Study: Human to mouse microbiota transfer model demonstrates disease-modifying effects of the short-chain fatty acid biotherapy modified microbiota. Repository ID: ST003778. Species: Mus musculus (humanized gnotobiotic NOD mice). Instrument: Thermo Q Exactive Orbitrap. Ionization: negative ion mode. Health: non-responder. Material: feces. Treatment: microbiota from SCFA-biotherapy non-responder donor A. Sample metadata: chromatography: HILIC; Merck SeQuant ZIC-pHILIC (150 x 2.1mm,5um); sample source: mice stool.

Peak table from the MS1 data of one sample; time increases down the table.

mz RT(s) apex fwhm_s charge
488.3082 816 3.4e5 89 -
448.1449 816 3.0e5 56 -
266.0682 816 2.6e5 38 -
302.1358 817 2.3e6 17 1
243.0623 817 6.9e5 18 -
252.0625 817 6.1e5 30 -
377.1208 817 5.1e5 26 -
414.1393 817 4.5e5 18 -
264.0720 817 3.6e5 27 -
359.1935 817 3.5e5 15 -
282.1095 817 3.2e5 27 -
301.1882 817 2.9e5 16 -
217.0353 817 2.6e5 47 -
363.1668 817 1.8e6 16 1
241.1306 817 5.9e5 24 -
267.0508 817 4.8e5 33 -
356.1571 817 2.6e5 13 -
139.0229 818 6.7e5 36 -
191.0671 818 4.2e5 29 -
358.2094 818 4.1e5 16 -
303.0605 819 1.2e6 23 1
102.0559 819 8.5e5 18 -
255.0181 819 2.8e5 24 -
375.1396 820 5.2e5 19 -
212.0673 820 2.7e5 16 -
154.0182 821 4.7e5 19 -
264.1088 822 8.1e5 61 -
188.0440 822 7.9e5 17 -
358.0555 822 3.9e5 23 -
281.1254 823 8.9e5 18 1
409.1349 823 8.5e5 26 -
160.0614 823 7.6e5 40 -
456.1730 823 2.6e5 27 -
346.0555 824 8.8e5 16 -
288.0817 824 4.5e5 65 -
298.0922 824 2.8e5 52 -
166.0621 825 1.9e6 19 -
205.0352 825 1.8e6 26 -
286.1056 825 8.8e5 36 -
335.0565 825 5.5e5 16 -
191.0196 826 2.7e6 23 1
238.0832 826 5.4e5 25 -
219.0873 826 5.0e5 42 -
148.0615 826 3.8e5 16 -
272.0890 827 1.2e6 31 -
152.0353 827 5.3e5 25 -
182.0570 827 2.7e5 23 -
296.0765 827 7.0e5 26 -
299.0411 828 3.2e5 23 -
225.0402 829 3.6e5 22 -
218.0779 829 2.8e5 26 -
239.1148 830 7.4e5 16 -
373.1601 830 5.3e5 23 -
197.0125 831 4.6e5 20 -
292.0904 832 3.1e5 11 -
231.0984 833 1.0e6 42 -
271.1132 834 3.5e5 14 -
343.0612 834 2.6e5 21 -
256.0716 835 3.2e5 25 -
176.0443 835 2.8e5 16 -
206.9968 835 2.8e5 40 -
280.1041 836 1.8e6 24 1
415.1801 836 9.0e5 23 -
190.0720 836 6.4e5 18 -
274.0809 836 3.4e5 13 -
276.0487 836 3.2e5 23 -
270.1095 837 2.0e6 17 -
224.0676 838 6.4e5 16 -
336.1677 838 6.4e5 19 -
294.0637 838 2.7e5 30 -
181.0716 838 9.1e5 22 -
292.1043 838 5.1e5 26 -
258.0613 839 2.0e6 29 -
230.0127 839 3.1e5 21 -
231.0510 840 6.9e5 113 -
248.1137 840 5.6e5 20 -
199.0248 840 2.8e5 34 -
353.1473 840 2.7e5 17 -
414.1990 841 1.1e6 18 -
222.0781 841 3.3e5 36 -
176.0563 842 1.3e6 26 -
124.0401 842 1.1e6 37 -
371.1580 842 6.2e5 27 -
285.0286 842 4.2e5 20 -
373.0932 842 4.1e5 24 -
388.1833 842 3.0e5 14 -
358.1626 842 2.7e5 16 -
203.0562 843 6.9e5 42 -
404.1312 843 5.4e5 26 -
202.0356 843 5.1e5 36 -
330.1187 843 2.8e5 37 -
222.0982 844 1.2e6 24 -
126.5298 844 5.6e5 26 -
333.0283 845 1.2e6 19 -
341.1345 845 6.1e5 27 -
308.1614 845 5.0e5 18 -
146.0610 845 4.1e5 16 -
343.1506 846 4.8e5 18 -
210.0774 848 5.8e5 26 -
190.0509 848 5.0e5 25 -
325.1146 848 3.2e5 46 -
261.1092 849 5.1e5 28 -
467.1402 849 5.0e5 78 -
277.0561 849 4.2e5 26 -
295.1295 850 3.5e5 19 -
313.0564 850 3.4e5 25 -
345.1659 850 2.8e5 18 -
169.0506 850 2.6e5 40 -
209.0665 851 5.6e5 33 -
335.1460 851 4.3e5 17 -
158.0457 851 4.2e5 29 -
187.0723 851 2.9e5 59 -
283.1045 851 2.6e5 26 -
294.0833 852 1.0e6 34 -
343.1252 852 3.1e5 51 -
288.1208 853 1.2e6 18 1
311.1227 854 5.9e5 18 -
331.1502 854 2.9e5 28 -
251.0228 854 2.8e5 31 -
281.1255 856 1.6e6 16 1
329.0303 856 3.6e5 17 -
248.0773 857 9.5e5 60 -
319.1148 857 7.3e5 22 -
174.0770 857 5.1e5 38 -
274.1292 858 2.1e6 21 -
293.0995 858 1.2e6 21 1
269.1141 858 1.2e6 20 -
487.3052 858 1.2e6 26 -
329.1045 858 9.5e5 23 -
207.9920 858 9.1e5 18 -
98.9667 858 7.2e5 22 -
392.1938 858 6.9e5 17 1
262.0388 858 3.8e5 33 -
485.1499 858 3.5e5 47 -
401.1200 858 3.5e5 23 -
377.1674 858 3.3e5 18 -
245.0430 858 3.1e5 18 -
295.0475 858 3.1e5 31 -
275.0542 858 3.0e5 21 -
85.0292 858 3.0e5 33 -
267.1349 858 2.9e5 21 -
382.1976 858 2.8e5 25 -
342.1665 858 2.7e5 28 -
424.1830 858 2.7e5 16 -
281.0333 858 2.7e5 39 -
250.0932 859 2.0e6 54 -
157.0141 859 4.7e5 30 -
489.3021 859 4.3e5 24 1
146.0337 859 2.6e5 20 -
96.9697 860 1.5e6 24 -
146.0614 860 2.8e5 12 -
320.0443 861 6.8e5 26 -
250.0388 861 3.8e5 30 -
124.0071 861 3.8e5 23 -
464.2141 862 2.8e5 17 -
428.1670 862 2.6e5 16 -
357.1429 862 2.6e5 53 -
218.0103 863 8.0e5 21 -
237.1244 863 7.1e5 14 -
449.1288 863 6.1e5 38 -
237.0074 863 4.4e5 18 -
285.1118 863 2.9e5 24 -
328.0893 864 1.7e6 20 -
131.0460 864 3.8e5 18 -
314.0550 864 3.2e5 36 -
412.0917 864 2.8e5 34 -
230.0668 865 1.8e6 97 -
198.0243 865 7.9e5 22 -
145.0505 865 4.6e5 47 -
253.0936 865 3.9e5 21 -
256.0824 865 3.4e5 23 -
405.0478 865 3.2e5 36 -
471.1846 865 3.1e5 21 -
306.1383 866 5.3e5 24 -
289.0696 866 2.9e5 18 -
237.0616 867 8.2e5 70 -
171.0298 867 4.1e5 26 -
394.1347 867 3.0e5 19 -
277.1404 867 2.8e5 15 -
167.0349 867 2.8e5 50 -
201.1243 868 6.1e5 20 -
275.0759 868 4.8e5 33 -
430.1582 868 4.6e5 15 -
356.1458 869 1.1e6 21 -
256.0939 869 8.4e5 19 -
187.0248 869 4.5e5 21 -
342.1124 869 3.9e5 36 -
321.1309 869 2.7e5 20 -
118.0509 869 2.7e6 17 -
173.0454 869 1.3e6 37 -
267.0293 869 5.3e5 39 -
261.0612 869 5.2e5 51 -
466.1189 869 4.7e5 20 -
215.1147 869 4.4e5 15 -
374.1566 869 2.6e5 28 -
415.1709 871 9.9e5 33 -
315.0711 871 9.2e5 17 -
404.1783 871 6.0e5 19 -
255.0510 872 9.3e5 56 -
244.0824 872 8.4e5 22 -
